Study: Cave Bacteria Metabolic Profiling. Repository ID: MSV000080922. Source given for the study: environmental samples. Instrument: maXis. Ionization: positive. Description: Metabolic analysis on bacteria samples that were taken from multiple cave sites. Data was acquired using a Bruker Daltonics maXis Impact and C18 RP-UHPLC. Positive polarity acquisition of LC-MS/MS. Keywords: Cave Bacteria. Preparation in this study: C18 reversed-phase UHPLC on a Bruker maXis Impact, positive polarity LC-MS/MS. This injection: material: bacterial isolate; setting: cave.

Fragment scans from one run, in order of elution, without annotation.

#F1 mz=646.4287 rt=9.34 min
[205.0854, 3]
[207.1398, 5]
[216.0974, 3]
[223.0952, 6]
[234.1495, 19]
[235.1503, 4]
[262.1443, 10]
[280.1543, 15]
[302.1354, 3]
[391.2087, 4]
[472.2636, 3]
[473.2643, 3]
[474.2824, 12]
[475.2850, 4]
[534.3024, 10]
[535.3071, 4]
[584.3876, 3]
[586.4055, 20]
[587.4127, 8]
[590.3964, 3]
[644.4146, 14]
[646.4282, 100]

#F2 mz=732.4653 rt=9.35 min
[233.1544, 7]
[249.1160, 8]
[260.1651, 7]
[288.1585, 9]
[289.1624, 6]
[304.1543, 7]
[306.1709, 22]
[307.1724, 10]
[366.1895, 6]
[560.3201, 8]
[612.4241, 6]
[620.3398, 5]
[621.3453, 6]
[670.4250, 9]
[672.4498, 14]
[673.4437, 11]
[728.4973, 12]
[728.9972, 33]
[729.5004, 23]
[729.9961, 12]
[730.4459, 21]
[732.4640, 100]

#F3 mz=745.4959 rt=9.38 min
[249.1541, 15]
[277.1534, 8]
[284.8209, 7]
[295.1626, 9]
[379.2194, 9]
[380.2122, 8]
[393.2346, 9]
[397.2231, 7]
[398.1773, 7]
[435.0783, 7]
[443.2052, 10]
[491.3436, 8]
[551.3743, 12]
[574.3499, 8]
[625.4639, 9]
[663.4915, 33]
[664.4916, 17]
[685.4753, 90]
[686.4810, 38]
[686.5643, 8]
[687.4799, 13]
[745.4968, 100]

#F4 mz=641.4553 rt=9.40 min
[207.1371, 10]
[216.1366, 9]
[232.1332, 18]
[234.1510, 12]
[235.1350, 15]
[260.1284, 9]
[262.1464, 15]
[278.1392, 12]
[280.1523, 34]
[281.1452, 9]
[296.1474, 9]
[298.1652, 14]
[302.2119, 10]
[365.1899, 13]
[472.2608, 12]
[477.3180, 100]
[478.3183, 44]
[529.3265, 10]
[581.4333, 9]
[584.3961, 13]
[639.4313, 18]
[641.4503, 59]

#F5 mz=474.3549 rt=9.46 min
[125.0601, 4]
[135.0447, 7]
[147.1230, 3]
[153.0538, 7]
[193.0403, 3]
[234.1147, 8]
[250.1033, 6]
[251.0479, 15]
[307.1098, 15]
[308.1110, 7]
[360.2089, 4]
[361.2073, 4]
[362.2298, 43]
[363.1699, 14]
[363.2349, 10]
[364.1761, 4]
[365.1917, 6]
[417.2939, 4]
[419.2333, 7]
[429.3708, 5]
[472.3391, 5]
[474.3548, 100]

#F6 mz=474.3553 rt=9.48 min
[85.0336, 3]
[134.0894, 2]
[171.0721, 2]
[177.0946, 2]
[249.0683, 3]
[250.1046, 5]
[251.0437, 8]
[305.1281, 12]
[306.1360, 4]
[307.1051, 8]
[361.1929, 10]
[362.2283, 35]
[363.1734, 8]
[363.2365, 9]
[364.1737, 3]
[364.2355, 3]
[364.2911, 3]
[365.1928, 3]
[417.2534, 6]
[471.3322, 3]
[472.3471, 3]
[474.3536, 100]

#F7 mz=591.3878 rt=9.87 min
[137.0656, 9]
[151.0728, 9]
[153.0919, 8]
[177.0880, 22]
[195.0646, 11]
[211.0618, 46]
[212.0623, 14]
[213.0729, 18]
[222.1558, 12]
[251.0584, 15]
[307.1108, 25]
[335.2171, 13]
[341.3431, 9]
[419.2351, 12]
[421.2608, 9]
[479.2617, 12]
[531.3671, 29]
[532.3579, 11]
[533.3734, 12]
[589.4008, 11]
[589.4557, 14]
[591.3880, 100]

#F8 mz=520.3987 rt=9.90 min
[149.0966, 9]
[163.1123, 3]
[173.0955, 4]
[181.1199, 4]
[190.1215, 12]
[191.1061, 26]
[192.1099, 4]
[204.1370, 4]
[208.1330, 4]
[209.1172, 9]
[232.1328, 12]
[233.1372, 3]
[250.1436, 100]
[251.1478, 20]
[252.1494, 6]
[254.1403, 3]
[278.1394, 24]
[279.1431, 6]
[296.1495, 18]
[408.2725, 13]
[409.2768, 6]
[520.3975, 43]

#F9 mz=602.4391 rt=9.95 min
[95.0882, 3]
[133.0626, 7]
[159.1244, 3]
[167.1416, 3]
[209.0857, 4]
[225.0756, 8]
[225.1106, 3]
[227.0872, 4]
[376.1693, 7]
[378.1905, 10]
[379.1926, 4]
[437.2150, 4]
[488.2976, 16]
[490.3171, 26]
[491.3160, 17]
[493.2817, 5]
[545.3767, 9]
[546.3659, 5]
[599.4337, 5]
[600.4232, 38]
[600.5539, 4]
[602.4400, 100]

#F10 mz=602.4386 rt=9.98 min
[177.0894, 2]
[208.1103, 2]
[225.0772, 3]
[227.0934, 2]
[251.2001, 2]
[287.2047, 11]
[288.2040, 3]
[314.1731, 3]
[365.3279, 3]
[378.1870, 4]
[421.3731, 3]
[434.2512, 4]
[488.2966, 7]
[489.3037, 5]
[490.3140, 27]
[491.3181, 9]
[492.3341, 3]
[492.3852, 2]
[585.4460, 2]
[599.4656, 3]
[600.4233, 24]
[602.4371, 100]

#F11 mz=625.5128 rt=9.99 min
[192.1432, 13]
[232.9802, 9]
[234.1133, 15]
[239.0573, 11]
[262.1069, 14]
[264.1201, 37]
[311.7905, 10]
[336.1972, 11]
[351.9683, 9]
[399.0866, 10]
[413.9832, 9]
[455.2016, 13]
[477.9919, 9]
[478.9880, 14]
[539.9991, 13]
[541.0149, 12]
[558.0120, 15]
[622.0292, 100]
[622.4617, 11]
[623.0323, 75]
[623.3732, 19]
[623.5102, 9]

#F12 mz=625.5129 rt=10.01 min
[105.0819, 8]
[125.1357, 7]
[131.8408, 8]
[180.1551, 8]
[237.1093, 7]
[247.9340, 11]
[254.8645, 7]
[262.1055, 9]
[264.1234, 13]
[265.1262, 7]
[282.1548, 8]
[332.9553, 11]
[393.9704, 9]
[413.9770, 8]
[475.9962, 9]
[540.0050, 10]
[541.0038, 8]
[559.0161, 10]
[622.0284, 100]
[623.0314, 67]
[623.3601, 21]
[623.3870, 19]

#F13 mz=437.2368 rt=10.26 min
[81.0685, 7]
[97.1109, 8]
[98.0928, 8]
[114.0565, 6]
[119.0925, 9]
[125.0937, 7]
[135.1135, 6]
[165.1661, 6]
[166.1075, 6]
[172.0939, 6]
[177.0869, 10]
[209.0952, 6]
[221.2265, 6]
[224.0977, 7]
[247.2524, 7]
[253.2187, 6]
[254.1197, 6]
[298.2554, 6]
[303.1467, 6]
[309.3210, 6]
[359.3270, 7]
[437.2360, 100]

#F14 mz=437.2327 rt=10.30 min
[97.0630, 13]
[109.1005, 13]
[122.1058, 12]
[131.0819, 10]
[137.1311, 11]
[151.1208, 9]
[151.1452, 12]
[163.1489, 10]
[165.0868, 11]
[195.1116, 11]
[197.0601, 11]
[216.1907, 10]
[221.1997, 9]
[224.2017, 11]
[232.1040, 10]
[236.9411, 9]
[259.2308, 13]
[267.1540, 11]
[303.1395, 9]
[307.2407, 11]
[311.1975, 9]
[437.2334, 100]

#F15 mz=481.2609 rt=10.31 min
[123.1173, 18]
[133.1014, 11]
[135.1183, 19]
[136.9240, 12]
[139.1379, 15]
[141.0896, 18]
[149.1304, 15]
[159.1155, 11]
[167.1800, 13]
[174.1312, 11]
[174.9742, 11]
[177.1661, 12]
[189.1649, 16]
[193.1563, 11]
[211.1019, 11]
[229.1908, 11]
[243.2130, 12]
[245.2180, 11]
[254.1353, 21]
[270.1173, 12]
[435.1449, 11]
[481.2604, 100]

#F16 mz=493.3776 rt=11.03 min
[172.1068, 12]
[207.2050, 9]
[208.9973, 12]
[211.0281, 10]
[238.1003, 15]
[249.1343, 8]
[265.1294, 8]
[266.1283, 8]
[267.1143, 26]
[268.1180, 13]
[269.1200, 10]
[269.2146, 8]
[272.1547, 8]
[282.1293, 8]
[285.1042, 8]
[308.8210, 9]
[400.4257, 10]
[401.2177, 11]
[455.8063, 9]
[463.3617, 15]
[491.2945, 33]
[493.3784, 100]

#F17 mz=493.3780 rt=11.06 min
[51.0822, 7]
[130.0847, 7]
[144.9802, 9]
[145.1047, 9]
[165.0536, 7]
[172.0965, 13]
[174.1444, 8]
[178.1120, 7]
[240.1094, 9]
[267.1112, 29]
[268.1144, 11]
[273.1953, 8]
[282.1310, 7]
[302.1403, 7]
[336.6547, 9]
[353.8130, 7]
[363.8022, 10]
[385.2465, 8]
[410.3071, 8]
[449.2577, 8]
[491.2916, 12]
[493.3781, 100]

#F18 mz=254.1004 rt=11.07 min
[87.0441, 100]
[88.0497, 15]
[98.9611, 9]
[101.0623, 12]
[111.9373, 6]
[112.0759, 24]
[116.9732, 11]
[117.9812, 9]
[120.0827, 9]
[139.9859, 11]
[143.1219, 12]
[172.0974, 62]
[173.0954, 13]
[174.1185, 14]
[185.0928, 7]
[186.1084, 10]
[187.1185, 9]
[196.1073, 6]
[204.0189, 8]
[206.0882, 7]
[211.1355, 7]
[213.0345, 8]

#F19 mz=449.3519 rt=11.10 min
[82.9877, 3]
[172.0992, 3]
[174.1471, 5]
[182.9946, 3]
[223.1183, 3]
[238.1122, 8]
[239.1143, 6]
[252.1219, 6]
[253.1306, 3]
[266.1429, 3]
[319.2301, 3]
[322.8809, 3]
[323.1488, 3]
[359.2593, 3]
[391.2786, 3]
[403.2115, 3]
[420.3107, 3]
[434.3203, 7]
[435.3375, 3]
[447.1148, 4]
[447.2776, 5]
[449.3521, 100]

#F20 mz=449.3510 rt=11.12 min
[82.9639, 4]
[187.0227, 3]
[210.1124, 5]
[223.1221, 3]
[235.1146, 3]
[238.1099, 12]
[239.1196, 3]
[240.0975, 3]
[252.1248, 4]
[252.1605, 2]
[253.1363, 3]
[266.1348, 2]
[293.2502, 3]
[322.7158, 3]
[332.9514, 3]
[360.6728, 3]
[361.6890, 2]
[394.2835, 3]
[421.3152, 2]
[429.3543, 3]
[447.2802, 5]
[449.3525, 100]

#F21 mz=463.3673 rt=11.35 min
[177.1267, 7]
[216.1092, 11]
[219.9306, 7]
[238.1026, 8]
[254.1167, 7]
[255.1254, 7]
[264.1414, 9]
[266.1450, 7]
[305.0326, 7]
[337.1622, 9]
[347.2225, 8]
[350.2330, 9]
[376.2831, 11]
[392.2900, 9]
[415.4372, 9]
[417.2827, 7]
[418.3188, 10]
[433.3478, 8]
[445.1375, 12]
[461.2981, 9]
[461.3365, 8]
[463.3651, 100]

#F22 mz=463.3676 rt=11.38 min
[95.0826, 4]
[105.0639, 4]
[107.0866, 4]
[133.1086, 5]
[149.1409, 5]
[151.1064, 5]
[186.1056, 6]
[238.1076, 7]
[240.1252, 7]
[251.1160, 6]
[253.1038, 4]
[254.1140, 8]
[270.2762, 4]
[276.0782, 5]
[321.2331, 4]
[379.2969, 4]
[405.2821, 4]
[421.2513, 4]
[421.2799, 4]
[448.3389, 4]
[461.3965, 4]
[463.3667, 100]

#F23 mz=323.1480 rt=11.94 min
[126.9688, 21]
[134.1040, 11]
[172.0992, 18]
[184.9745, 12]
[186.1199, 17]
[210.8873, 33]
[215.0682, 12]
[220.8740, 15]
[230.0024, 18]
[233.8972, 17]
[238.8777, 12]
[243.8857, 29]
[248.0156, 14]
[251.1279, 29]
[256.1880, 11]
[278.0215, 15]
[282.3136, 11]
[290.0238, 17]
[308.0404, 25]
[321.1488, 12]
[321.2109, 17]
[323.1472, 100]

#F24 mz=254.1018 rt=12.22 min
[87.0444, 100]
[88.0501, 9]
[91.0522, 9]
[92.9474, 11]
[94.0623, 10]
[98.1052, 7]
[98.9635, 8]
[101.0595, 14]
[102.0664, 8]
[112.0780, 17]
[115.9619, 7]
[130.0923, 9]
[156.0833, 7]
[158.0864, 8]
[169.9710, 7]
[172.0981, 97]
[173.1025, 14]
[186.0115, 7]
[186.1131, 11]
[196.0831, 8]
[207.7962, 7]
[240.1201, 10]

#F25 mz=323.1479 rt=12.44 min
[46.0499, 13]
[87.0456, 11]
[90.9743, 12]
[109.0997, 11]
[116.9731, 13]
[163.1597, 17]
[172.0983, 17]
[182.0901, 12]
[210.8875, 15]
[215.0310, 17]
[215.8951, 11]
[227.9956, 13]
[230.8650, 15]
[245.9969, 11]
[251.1268, 25]
[252.9178, 11]
[255.0371, 14]
[278.0234, 22]
[290.0222, 30]
[308.0335, 22]
[321.2544, 12]
[323.1455, 100]

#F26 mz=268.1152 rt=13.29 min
[87.0476, 22]
[91.0574, 10]
[99.0995, 9]
[101.0592, 100]
[102.0595, 10]
[113.9950, 9]
[115.0522, 7]
[132.9594, 11]
[150.1012, 9]
[172.0952, 14]
[173.0994, 9]
[180.0833, 13]
[183.0994, 9]
[186.1121, 49]
[188.1132, 11]
[206.8706, 11]
[219.8833, 9]
[223.1346, 11]
[226.0988, 8]
[238.1115, 8]
[239.1248, 8]
[266.1934, 12]

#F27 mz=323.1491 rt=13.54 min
[92.0530, 15]
[112.0791, 12]
[117.9842, 13]
[153.9824, 11]
[172.0992, 40]
[172.1308, 11]
[174.8628, 10]
[200.0168, 16]
[201.0518, 13]
[210.8866, 15]
[215.0397, 16]
[215.8859, 12]
[220.8762, 19]
[228.8956, 11]
[233.9082, 11]
[251.1281, 36]
[254.1038, 38]
[278.0219, 20]
[290.0231, 17]
[308.0335, 11]
[321.1784, 14]
[323.1481, 100]

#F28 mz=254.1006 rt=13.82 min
[56.9113, 12]
[69.9969, 9]
[86.0626, 15]
[87.0441, 53]
[95.0883, 11]
[101.0603, 28]
[112.0729, 9]
[113.0843, 14]
[126.9694, 9]
[133.9815, 9]
[144.1057, 10]
[149.1116, 9]
[156.0851, 11]
[172.0990, 100]
[173.0106, 10]
[173.0991, 16]
[178.0724, 10]
[182.0950, 9]
[186.1066, 14]
[194.0943, 10]
[196.0767, 9]
[234.1622, 10]
